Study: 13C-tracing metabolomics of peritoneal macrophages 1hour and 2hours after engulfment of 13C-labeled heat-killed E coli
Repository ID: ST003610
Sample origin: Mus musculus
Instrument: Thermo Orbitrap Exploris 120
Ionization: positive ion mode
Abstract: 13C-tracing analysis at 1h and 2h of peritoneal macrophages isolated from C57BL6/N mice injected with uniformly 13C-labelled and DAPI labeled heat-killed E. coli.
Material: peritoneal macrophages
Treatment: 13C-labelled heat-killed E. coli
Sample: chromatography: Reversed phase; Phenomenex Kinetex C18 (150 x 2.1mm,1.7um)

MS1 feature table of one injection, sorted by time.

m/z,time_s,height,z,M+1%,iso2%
148.977,66,2.5e5,-,-,-
171.993,67,3.4e5,-,-,-
115.964,67,1.2e5,-,-,-
145.035,67,5.2e4,-,-,-
119.086,68,2.1e5,-,-,-
81.521,68,9.0e5,-,-,-
80.050,68,6.9e4,-,-,-
154.967,68,1.1e5,-,-,-
112.520,68,4.6e4,-,-,-
155.003,69,6.3e4,-,-,-
90.507,69,3.7e5,-,-,-
184.986,69,2.9e5,-,-,-
130.008,69,6.4e4,-,-,-
276.897,69,7.1e4,-,-,-
100.510,70,6.2e5,-,-,-
101.012,70,4.9e4,-,-,-
81.521,71,8.7e5,-,-,-
181.996,71,7.9e4,-,-,-
119.528,71,6.0e4,-,-,-
82.537,71,7.0e5,-,-,-
199.988,71,3.0e5,-,-,-
167.999,71,9.0e4,-,-,-
102.034,72,5.4e5,-,-,-
143.997,72,1.0e5,-,-,-
112.520,72,4.2e4,-,-,-
71.029,72,5.3e4,-,-,-
175.090,73,3.9e4,-,-,-
186.956,73,7.1e5,1,5,-
176.972,73,5.1e5,-,-,-
70.013,73,2.8e5,-,-,-
77.999,73,2.3e5,-,-,-
236.939,73,6.7e4,-,-,-
282.910,73,6.6e4,-,-,-
181.996,73,6.2e4,-,-,-
171.993,73,3.7e5,-,-,-
68.993,73,1.4e5,-,-,-
148.977,73,2.4e5,-,-,-
101.096,73,9.9e4,-,-,-
158.003,74,3.1e5,-,-,-
126.972,74,1.1e5,-,-,-
112.528,74,5.6e4,-,-,-
202.078,74,8.0e5,-,-,-
166.086,74,6.5e5,-,-,-
130.967,74,2.2e5,-,-,-
159.965,74,7.0e4,-,-,-
81.521,76,8.5e5,-,-,-
77.999,76,2.6e5,-,-,-
162.998,76,4.2e4,-,-,-
114.074,76,1.0e5,-,-,-
269.284,76,4.1e4,-,-,-
111.020,77,1.0e6,-,-,-
159.969,77,5.5e5,-,-,-
139.963,77,7.3e4,-,-,-
223.064,77,8.8e4,-,-,-
141.114,77,2.9e5,-,-,-
98.510,78,5.2e4,-,-,-
97.515,79,4.2e5,-,-,-
112.018,79,4.1e5,-,-,-
120.081,79,8.6e4,-,-,-
202.078,79,8.1e5,-,-,-
166.086,79,7.8e5,1,10,-
179.493,80,4.9e4,2,28,-
331.916,80,4.5e4,-,-,-
101.012,80,4.1e4,-,-,-
139.982,80,4.0e4,-,-,-
81.521,80,9.0e5,-,-,-
87.004,80,4.4e5,-,-,-
156.966,80,1.3e5,-,-,-
170.488,80,8.0e4,-,-,-
142.962,80,4.1e4,-,-,-
79.018,80,4.6e5,-,-,-
158.003,80,3.2e5,-,-,-
180.990,81,8.0e4,-,-,-
112.520,81,4.2e4,-,-,-
294.863,81,4.0e4,-,-,-
77.999,81,2.2e5,-,-,-
176.013,81,8.3e4,-,-,-
213.185,81,4.1e4,-,-,-
102.034,81,5.0e5,-,-,-
184.986,81,2.9e5,-,-,-
181.996,81,7.2e4,-,-,-
83.038,81,6.9e4,-,-,-
81.521,83,8.5e5,-,-,-
202.078,83,7.9e5,-,-,-
223.988,83,4.4e5,-,-,-
70.013,83,3.5e5,-,-,-
119.086,83,2.0e5,-,-,-
158.003,83,3.3e5,-,-,-
140.951,83,4.7e4,-,-,-
199.169,84,4.3e4,-,-,-
81.521,84,8.0e5,-,-,-
120.024,84,4.6e4,-,-,-
113.964,84,1.0e6,-,-,-
82.537,84,6.9e5,-,-,-
118.528,84,2.5e5,-,-,-
98.510,84,6.2e4,-,-,-
115.076,84,4.5e4,-,-,-
181.996,85,7.1e4,-,-,-
143.959,85,4.3e4,-,-,-
88.023,86,7.9e4,-,-,-
186.131,86,6.4e4,-,-,-
101.012,86,4.7e4,-,-,-
112.018,86,4.0e5,-,-,-
68.994,86,1.5e5,-,-,-
87.004,86,3.9e5,-,-,-
87.081,87,1.5e5,-,-,-
113.964,87,1.0e6,-,-,-
100.510,87,5.2e5,-,-,-
97.515,88,3.7e5,-,-,-
425.215,88,1.2e5,-,-,-
181.996,88,7.8e4,-,-,-
112.520,89,4.1e4,-,-,-
403.233,90,5.1e5,-,-,-
202.078,90,8.1e5,-,-,-
303.884,90,4.7e4,-,-,-
182.029,90,5.8e4,-,-,-
100.510,91,5.3e5,-,-,-
219.134,91,5.7e4,-,-,-
119.086,91,2.0e5,-,-,-
223.988,92,4.3e5,-,-,-
99.531,93,2.6e5,-,-,-
131.974,93,2.7e5,-,-,-
200.972,93,4.2e5,-,-,-
176.972,94,5.1e5,-,-,-
201.973,94,4.4e4,-,-,-
227.201,95,4.1e4,-,-,-
100.510,95,5.0e5,-,-,-
249.957,95,4.2e4,-,-,-
223.988,96,4.5e5,-,-,-
184.961,96,4.9e4,-,-,-
141.114,96,3.0e5,-,-,-
176.972,97,5.0e5,-,-,-
227.983,97,4.6e4,-,-,-
223.988,98,4.5e5,-,-,-
204.967,98,1.2e5,-,-,-
224.988,98,5.4e4,-,-,-
186.956,98,7.6e5,-,-,-
194.118,99,2.5e5,1,11,-
102.128,99,2.3e5,-,-,-
304.892,99,6.0e4,-,-,-
112.520,99,4.0e4,-,-,-
178.991,99,1.2e5,-,-,-
113.964,100,9.9e5,-,-,-
210.112,100,7.8e4,-,-,-
223.108,100,5.7e4,-,-,-
237.123,100,4.2e4,-,-,-
203.139,100,7.2e4,-,-,-
638.807,100,6.6e4,-,-,-
173.078,100,6.1e4,-,-,-
112.520,100,6.1e4,-,-,-
189.123,100,4.9e4,-,-,-
235.000,100,3.9e4,-,-,-
233.150,100,7.9e4,-,-,-
638.556,100,6.1e4,2,64,-
200.996,100,5.8e4,-,-,-
483.046,101,8.4e4,-,-,-
243.183,101,7.5e4,-,-,-
158.986,101,5.6e4,-,-,-
272.676,101,1.9e5,-,-,-
217.105,101,5.4e4,-,-,-
232.154,101,4.7e4,-,-,-
261.145,101,4.6e4,-,-,-
679.354,101,1.1e6,-,-,-
621.444,101,9.5e5,-,-,-
792.412,101,9.4e5,-,-,-
621.319,101,9.1e5,-,-,-
660.773,101,7.5e5,-,-,-
621.194,101,7.2e5,2,58,-
709.649,101,6.7e5,1,46,8
770.734,101,6.7e5,-,-,-
827.756,101,6.4e5,-,-,-
660.917,101,6.1e5,-,-,-
770.567,101,6.0e5,3,98,-
594.435,101,6.0e5,-,-,-
621.570,101,5.9e5,-,-,-
710.508,101,5.9e5,1,9,11
594.310,101,5.8e5,-,-,-
828.758,101,5.7e5,-,-,-
678.781,101,5.4e5,1,24,71
660.630,101,5.3e5,-,-,-
679.497,101,5.0e5,-,-,-
791.744,101,4.9e5,1,63,-
661.060,101,4.4e5,-,-,-
594.560,101,4.1e5,-,-,-
594.184,101,3.9e5,2,51,-
771.069,101,3.5e5,-,-,-
679.640,101,3.2e5,-,-,-
950.292,101,3.1e5,-,-,-
795.082,101,3.0e5,-,-,-
681.642,101,3.0e5,-,-,-
621.820,101,2.6e5,-,-,-
621.068,101,2.5e5,-,-,-
578.428,101,2.5e5,-,-,-
661.203,101,2.4e5,-,-,-
950.492,101,2.3e5,-,-,-
770.400,101,2.2e5,1,52,-
950.091,101,1.6e5,-,-,-
952.894,101,1.6e5,-,-,-
950.692,101,1.5e5,-,-,-
78.882,101,1.4e5,-,-,-
